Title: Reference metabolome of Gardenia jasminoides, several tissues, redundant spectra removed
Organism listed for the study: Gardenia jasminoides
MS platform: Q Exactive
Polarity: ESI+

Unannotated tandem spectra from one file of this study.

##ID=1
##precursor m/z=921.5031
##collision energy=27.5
m/z (Th)|rel_int
921.4934|191
831.4709|999
659.3612|70
575.2310|104
497.3082|48
413.1790|75
405.1369|46
109.1016|41
97.0291|47
85.0291|45
67.0551|45

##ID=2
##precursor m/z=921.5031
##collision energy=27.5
m/z (Th)|rel_int
921.4934|191
831.4709|999
659.3612|70
575.2310|104
497.3082|48
413.1790|75
405.1369|46
109.1016|41
97.0291|47
85.0291|45
67.0551|45

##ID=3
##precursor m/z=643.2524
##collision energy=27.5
m/z (Th)|rel_int
643.2528|999

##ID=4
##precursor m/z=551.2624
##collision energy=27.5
m/z (Th)|rel_int
551.2648|999
533.2700|22
519.1057|8
504.6129|7
455.8711|7
323.1462|13
303.0471|12
267.1205|9
267.0908|8
229.1372|7
193.1240|6
184.0738|7
105.0698|6
81.0705|10
81.0340|9
67.0550|11

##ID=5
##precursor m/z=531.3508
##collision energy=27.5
m/z (Th)|rel_int
531.3506|999
513.2852|10
439.2458|8
289.1428|15
203.0533|8
163.0387|8
161.0604|13
121.1018|7
119.0857|8
109.0288|8
107.0860|9
105.0703|9
97.0290|8
95.0861|10
93.0705|8
91.0547|8
85.0291|6
81.0707|9
81.0343|7
79.0551|8
67.0550|10
55.0550|7

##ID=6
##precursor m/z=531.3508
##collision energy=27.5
m/z (Th)|rel_int
531.3506|999
513.2852|10
439.2458|8
289.1428|15
203.0533|8
163.0387|8
161.0604|13
121.1018|7
119.0857|8
109.0288|8
107.0860|9
105.0703|9
97.0290|8
95.0861|10
93.0705|8
91.0547|8
85.0291|6
81.0707|9
81.0343|7
79.0551|8
67.0550|10
55.0550|7

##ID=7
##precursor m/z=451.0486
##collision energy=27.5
m/z (Th)|rel_int
451.0477|999
391.0295|13
319.1358|9
245.0505|12
185.0273|7
161.0213|13
127.0395|8
85.0291|13
77.0499|6
69.0342|9

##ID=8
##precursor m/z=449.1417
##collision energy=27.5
m/z (Th)|rel_int
449.1426|999
431.1076|12
389.1347|20
101.0087|11
100.9210|9

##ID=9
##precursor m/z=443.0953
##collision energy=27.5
m/z (Th)|rel_int
443.0948|999
155.7808|43
92.3279|46
85.7019|45
84.0398|52
70.8372|122
51.9069|46

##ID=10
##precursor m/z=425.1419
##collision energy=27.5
m/z (Th)|rel_int
425.1420|999
293.0997|11
164.0704|6
136.0757|11
91.0549|13
70.9803|8

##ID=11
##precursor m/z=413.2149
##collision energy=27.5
m/z (Th)|rel_int
413.2147|999
395.1819|7
391.2111|8
390.7080|9
353.1028|13
214.0627|10
147.0445|11
119.1071|9
114.1277|6
95.0493|5
93.0700|5
91.0549|7
85.0292|12
71.0499|7
70.0660|17
69.0706|6
69.0341|6

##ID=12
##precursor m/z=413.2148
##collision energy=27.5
m/z (Th)|rel_int
413.2149|999
203.0532|8
147.0445|6
91.0549|5
70.0991|12
70.0657|10
69.0343|7

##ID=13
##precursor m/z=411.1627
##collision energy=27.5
m/z (Th)|rel_int
411.1620|999
291.1082|9
267.1075|15
249.1103|7
70.9003|10

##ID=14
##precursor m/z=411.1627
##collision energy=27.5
m/z (Th)|rel_int
411.1629|999
309.1192|7
291.1078|5
267.1093|16
249.1098|6
207.0873|5
203.0531|5
91.0548|6
70.9008|7

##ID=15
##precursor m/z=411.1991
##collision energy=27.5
m/z (Th)|rel_int
411.1991|999

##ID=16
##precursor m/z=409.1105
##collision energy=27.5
m/z (Th)|rel_int
409.1105|999
227.0517|12
138.0207|9
132.0515|8
70.9738|17

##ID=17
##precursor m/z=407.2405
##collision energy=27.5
m/z (Th)|rel_int
407.2407|999
321.1679|31
70.0682|14

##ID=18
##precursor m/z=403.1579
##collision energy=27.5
m/z (Th)|rel_int
403.1576|999
371.1129|5
335.0923|5
223.1337|5
207.0662|5
98.9759|5
86.0971|8
85.0289|6
84.0815|7
81.0345|6
72.0816|6
70.0660|5

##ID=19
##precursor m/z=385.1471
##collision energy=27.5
m/z (Th)|rel_int
385.1472|999
253.0762|10
147.0442|6
85.0290|6
70.9900|7

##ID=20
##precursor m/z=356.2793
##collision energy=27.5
m/z (Th)|rel_int
324.1344|424
306.1207|999
291.0968|423
285.1068|700
271.3109|464
269.1241|728
211.1321|462
178.0946|648
177.0915|580
164.0417|612
151.0753|789
146.0731|565
137.0603|783
131.0857|464
119.0859|789
109.1014|561
107.0857|647
95.0862|818
93.0707|790
91.0551|866
85.0291|447
81.0705|781

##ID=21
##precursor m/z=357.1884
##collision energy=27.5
m/z (Th)|rel_int
357.1884|999
204.0670|5
177.0551|13
163.0742|5
151.0746|5
145.0283|5
137.0603|8
117.0344|5
98.9764|5
81.0703|5
79.0549|7

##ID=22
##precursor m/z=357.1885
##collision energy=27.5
m/z (Th)|rel_int
357.1884|999
204.0688|5
177.0541|5
137.0600|6

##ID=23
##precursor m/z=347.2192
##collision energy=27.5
m/z (Th)|rel_int
347.2190|999
266.1447|15
249.1461|6
156.0363|15
149.0125|11
147.0317|10
131.0015|14
118.0285|5
98.9756|9
97.0290|9
81.0705|5
73.0291|7
69.9904|9
69.9864|13
69.0343|5
57.0707|7
56.9656|9

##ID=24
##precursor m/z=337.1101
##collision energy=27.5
m/z (Th)|rel_int
337.1113|999
236.2887|22
202.1854|20
101.0083|31
52.9879|18

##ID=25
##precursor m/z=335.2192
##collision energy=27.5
m/z (Th)|rel_int
335.2193|999
233.1587|5
231.8943|5
135.1171|5
119.0863|5
110.8694|5
107.0864|8
105.0703|6
95.0863|7
81.0708|8
67.0550|7

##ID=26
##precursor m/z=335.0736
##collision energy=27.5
m/z (Th)|rel_int
335.0741|999
223.9775|52
180.1179|43
131.1403|43
52.9803|37

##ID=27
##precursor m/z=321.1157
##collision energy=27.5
m/z (Th)|rel_int
321.1164|999
223.0665|6
70.1145|12

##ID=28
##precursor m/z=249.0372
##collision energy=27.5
m/z (Th)|rel_int
249.0370|999
228.8633|47
133.9717|42
95.0989|40

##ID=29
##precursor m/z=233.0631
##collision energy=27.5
m/z (Th)|rel_int
233.0633|999
223.9000|5
190.9123|9
94.9299|10
78.9559|5

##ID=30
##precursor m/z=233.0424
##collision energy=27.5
m/z (Th)|rel_int
212.0529|259
128.0883|222
70.0192|999
65.9458|259

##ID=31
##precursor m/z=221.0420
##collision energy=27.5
m/z (Th)|rel_int
221.0420|999
216.9352|410
114.9895|451
76.8733|415

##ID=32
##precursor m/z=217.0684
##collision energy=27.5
m/z (Th)|rel_int
217.0685|999
145.0346|14
138.3882|12
112.1806|11
101.2568|15
100.8384|12
85.9834|12
69.5692|74

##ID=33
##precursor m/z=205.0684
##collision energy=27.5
m/z (Th)|rel_int
205.0686|999
115.7384|10
107.8831|9
70.5487|21
